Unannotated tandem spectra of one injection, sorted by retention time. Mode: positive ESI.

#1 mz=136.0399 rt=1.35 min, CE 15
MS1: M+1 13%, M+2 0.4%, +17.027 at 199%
VERY STRONG [above 70% of base peak]: 110.0378
STRONG [30-70%]: 108.0660, 123.2849, 136.0405

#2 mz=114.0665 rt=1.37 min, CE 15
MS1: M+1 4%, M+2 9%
VERY STRONG [above 70% of base peak]: 100.0405
STRONG [30-70%]: 114.0643

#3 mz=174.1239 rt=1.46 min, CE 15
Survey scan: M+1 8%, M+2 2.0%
VERY STRONG [above 70% of base peak]: 118.9210, 174.1238
STRONG [30-70%]: 100.9334, 124.9895, 129.0140, 129.8373, 129.8944, 130.0662, 131.0752, 162.0995, 164.9838, 165.8594, 168.9859
MEDIUM [10-30%]: 141.9594

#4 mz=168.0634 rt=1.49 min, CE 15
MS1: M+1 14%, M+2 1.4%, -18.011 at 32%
VERY STRONG [above 70% of base peak]: 156.0652
STRONG [30-70%]: 101.0789, 108.0751, 113.9372, 126.0327
MEDIUM [10-30%]: 106.0287, 107.0504, 108.0460, 110.0368, 124.0084, 124.0540, 126.0759, 150.0471

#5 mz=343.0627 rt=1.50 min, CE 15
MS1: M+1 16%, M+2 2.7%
VERY STRONG [above 70% of base peak]: 135.0477, 182.9993, 195.1134, 201.0065, 343.0622
STRONG [30-70%]: 104.0500, 151.0232, 166.0845, 184.0523, 224.9937, 237.0874, 262.2308, 265.8092, 305.0356

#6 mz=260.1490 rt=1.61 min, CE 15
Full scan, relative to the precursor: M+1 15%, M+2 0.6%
VERY STRONG [above 70% of base peak]: 133.0266, 133.9122
STRONG [30-70%]: 114.0701, 145.0527, 146.0282, 148.0752, 156.1530, 161.9576, 176.9965, 181.0171, 199.0868, 200.0745, 202.9902, 260.1500

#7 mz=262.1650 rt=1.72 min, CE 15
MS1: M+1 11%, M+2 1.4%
VERY STRONG [above 70% of base peak]: 230.1811
MEDIUM [10-30%]: 138.0696, 144.1023, 146.0673, 149.1096, 161.0844, 190.0874, 233.1266, 235.1079, 262.1682
WEAK [below 10%]: 132.0524, 141.9949, 146.0612, 176.0695

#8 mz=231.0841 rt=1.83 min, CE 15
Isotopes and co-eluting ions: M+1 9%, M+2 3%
VERY STRONG [above 70% of base peak]: 129.0735, 133.0769, 135.1005, 145.0750, 176.0556, 191.0570
STRONG [30-70%]: 106.9827, 113.0223, 132.0428, 138.0356, 152.0699, 158.0623, 172.0752, 216.1611

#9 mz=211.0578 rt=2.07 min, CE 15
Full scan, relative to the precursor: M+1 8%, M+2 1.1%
VERY STRONG [above 70% of base peak]: 103.0550, 118.0682, 122.0851, 136.0783, 137.0711, 151.0398, 181.0669
STRONG [30-70%]: 121.1323, 164.1041, 169.1014, 170.0828, 173.0093, 182.0659, 192.1098

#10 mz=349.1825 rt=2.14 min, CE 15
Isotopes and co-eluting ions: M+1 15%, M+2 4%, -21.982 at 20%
VERY STRONG [above 70% of base peak]: 349.1810
MEDIUM [10-30%]: 103.0542, 145.0317, 177.0538
WEAK [below 10%]: 120.0825, 131.0499, 135.0818, 146.0601, 149.9909, 163.8805, 190.1443, 219.1596, 271.0604, 307.0843

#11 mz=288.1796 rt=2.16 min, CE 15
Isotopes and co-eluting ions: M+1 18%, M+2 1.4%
VERY STRONG [above 70% of base peak]: 107.0506, 108.0682, 128.0629, 129.0928, 147.0804, 151.1224, 162.0912, 175.0861, 176.0716, 184.0772, 193.9670, 243.0775, 244.1246, 246.0079

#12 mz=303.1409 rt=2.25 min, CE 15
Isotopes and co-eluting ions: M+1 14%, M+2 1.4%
VERY STRONG [above 70% of base peak]: 172.0425, 258.0426
STRONG [30-70%]: 101.0430, 170.0647, 197.0729, 198.0597, 215.0394, 215.0724, 291.0243
MEDIUM [10-30%]: 118.0681, 152.0587, 160.0887, 169.0761, 217.0219

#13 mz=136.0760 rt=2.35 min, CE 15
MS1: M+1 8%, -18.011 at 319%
VERY STRONG [above 70% of base peak]: 110.0975

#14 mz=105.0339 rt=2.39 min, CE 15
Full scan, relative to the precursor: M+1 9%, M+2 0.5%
VERY STRONG [above 70% of base peak]: 105.0318

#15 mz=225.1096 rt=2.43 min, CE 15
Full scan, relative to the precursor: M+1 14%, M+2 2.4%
VERY STRONG [above 70% of base peak]: 157.0662, 181.0760
STRONG [30-70%]: 127.0548, 154.0656, 179.0611
MEDIUM [10-30%]: 128.0600, 129.0674, 139.0519, 139.0567, 145.0592, 152.0522, 154.0094, 168.0579
WEAK [below 10%]: 166.0244

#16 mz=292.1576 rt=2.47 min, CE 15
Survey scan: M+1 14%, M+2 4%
VERY STRONG [above 70% of base peak]: 292.1569
STRONG [30-70%]: 144.1011
MEDIUM [10-30%]: 126.0425, 130.0881, 145.1057, 154.2013, 175.0115, 178.1137, 178.1235, 187.1461, 196.9655, 217.9792
WEAK [below 10%]: 133.8522, 145.0351

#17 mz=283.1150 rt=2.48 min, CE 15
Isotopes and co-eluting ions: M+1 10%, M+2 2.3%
VERY STRONG [above 70% of base peak]: 283.1159
MEDIUM [10-30%]: 105.0692, 120.0819, 134.0602, 195.0806, 220.1539, 238.0912
WEAK [below 10%]: 137.0212, 147.0130, 158.0912, 190.2424, 212.1346, 242.2538, 246.9891

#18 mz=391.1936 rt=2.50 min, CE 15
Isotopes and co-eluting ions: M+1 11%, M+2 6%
VERY STRONG [above 70% of base peak]: 259.0830
STRONG [30-70%]: 188.0828
MEDIUM [10-30%]: 214.0591, 214.0641, 220.1052, 235.1571
WEAK [below 10%]: 149.0241, 170.0692, 216.0755, 218.1192, 220.1118, 260.0780, 260.0858, 391.1883

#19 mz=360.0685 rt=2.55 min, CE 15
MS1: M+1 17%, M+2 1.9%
VERY STRONG [above 70% of base peak]: 220.0248, 273.1199, 289.0601
STRONG [30-70%]: 147.0938, 167.9162, 179.0872, 182.0319, 188.0371, 210.9226, 212.0995, 238.1072, 254.0981, 271.1102, 301.1165

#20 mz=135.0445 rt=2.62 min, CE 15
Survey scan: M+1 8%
VERY STRONG [above 70% of base peak]: 135.0461
MEDIUM [10-30%]: 105.0698, 118.0587, 122.0625, 129.0264
WEAK [below 10%]: 107.0856

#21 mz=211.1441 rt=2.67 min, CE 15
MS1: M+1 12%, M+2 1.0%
VERY STRONG [above 70% of base peak]: 211.1447
STRONG [30-70%]: 104.9960, 107.0550, 108.0722, 115.0549, 124.0386, 125.9301, 135.1588, 138.1265, 140.0514, 146.8689, 172.8945, 184.0769, 200.0788

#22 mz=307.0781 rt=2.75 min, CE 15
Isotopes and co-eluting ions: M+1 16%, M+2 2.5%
VERY STRONG [above 70% of base peak]: 147.9840, 163.0067
STRONG [30-70%]: 147.0119
WEAK [below 10%]: 144.0819, 147.1751, 148.9868, 164.0111, 165.0230, 165.0680, 165.9915, 197.0617, 199.0218, 226.9652, 284.6936

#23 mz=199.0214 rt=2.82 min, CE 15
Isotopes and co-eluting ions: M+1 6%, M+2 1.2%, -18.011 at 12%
VERY STRONG [above 70% of base peak]: 105.0712, 150.0158, 154.0829
STRONG [30-70%]: 128.0576, 128.0627, 129.1108, 139.0548, 145.1036, 147.9868, 151.1737, 157.0987, 169.0747, 171.1513, 177.0186

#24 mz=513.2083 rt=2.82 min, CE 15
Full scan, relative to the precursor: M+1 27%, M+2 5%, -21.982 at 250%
VERY STRONG [above 70% of base peak]: 513.2075
WEAK [below 10%]: 141.0198, 170.0609, 176.0701, 232.9854, 237.0339, 239.1835, 285.1864, 299.9496, 303.1931, 312.0924, 337.1355, 495.2010, 507.0842

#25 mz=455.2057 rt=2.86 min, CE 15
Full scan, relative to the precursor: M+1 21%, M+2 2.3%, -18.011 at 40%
VERY STRONG [above 70% of base peak]: 125.0705, 195.0742
MEDIUM [10-30%]: 140.0681, 169.1003, 195.0824, 196.0740, 231.0820, 268.0744, 279.1157, 281.1296, 297.0545, 355.0350, 395.1300, 437.2479

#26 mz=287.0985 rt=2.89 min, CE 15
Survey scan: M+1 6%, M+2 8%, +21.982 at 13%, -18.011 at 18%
VERY STRONG [above 70% of base peak]: 191.0742, 192.9580, 239.9384, 243.8621, 249.8687
STRONG [30-70%]: 118.9223, 124.8797, 137.0246, 160.9660, 166.9349, 170.0585, 216.0500, 245.0719, 271.1558

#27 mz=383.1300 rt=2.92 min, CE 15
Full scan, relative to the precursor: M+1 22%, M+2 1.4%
VERY STRONG [above 70% of base peak]: 115.0539, 123.0917, 173.1303, 261.2055, 279.1208, 281.0117, 281.1649, 283.1126, 292.0540, 325.9336, 328.0822, 366.1215
STRONG [30-70%]: 146.0038, 163.9909

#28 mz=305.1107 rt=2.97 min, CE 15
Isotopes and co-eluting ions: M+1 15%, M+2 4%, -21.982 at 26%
VERY STRONG [above 70% of base peak]: 180.0708
STRONG [30-70%]: 180.1024, 213.1084, 224.0599, 226.0735, 243.0540, 245.8893, 286.7917, 305.1063
MEDIUM [10-30%]: 109.8981, 120.0801, 147.0821, 232.1239, 271.0419

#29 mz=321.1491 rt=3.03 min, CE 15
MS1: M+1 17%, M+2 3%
VERY STRONG [above 70% of base peak]: 147.9604, 239.0699, 244.0937, 321.1516
STRONG [30-70%]: 122.0698, 133.9794, 155.0445, 187.0400, 193.0643, 204.0183, 220.9820, 222.1365, 259.1420, 269.9049

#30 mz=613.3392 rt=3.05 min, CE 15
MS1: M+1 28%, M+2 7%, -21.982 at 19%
VERY STRONG [above 70% of base peak]: 120.0852, 162.1050, 613.3484
STRONG [30-70%]: 133.0995, 239.9125, 251.1590, 296.0830, 309.1066, 326.0553, 340.1228, 430.0963, 472.9961, 487.1715, 594.2816

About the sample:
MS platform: Waters SYNAPT G2-S
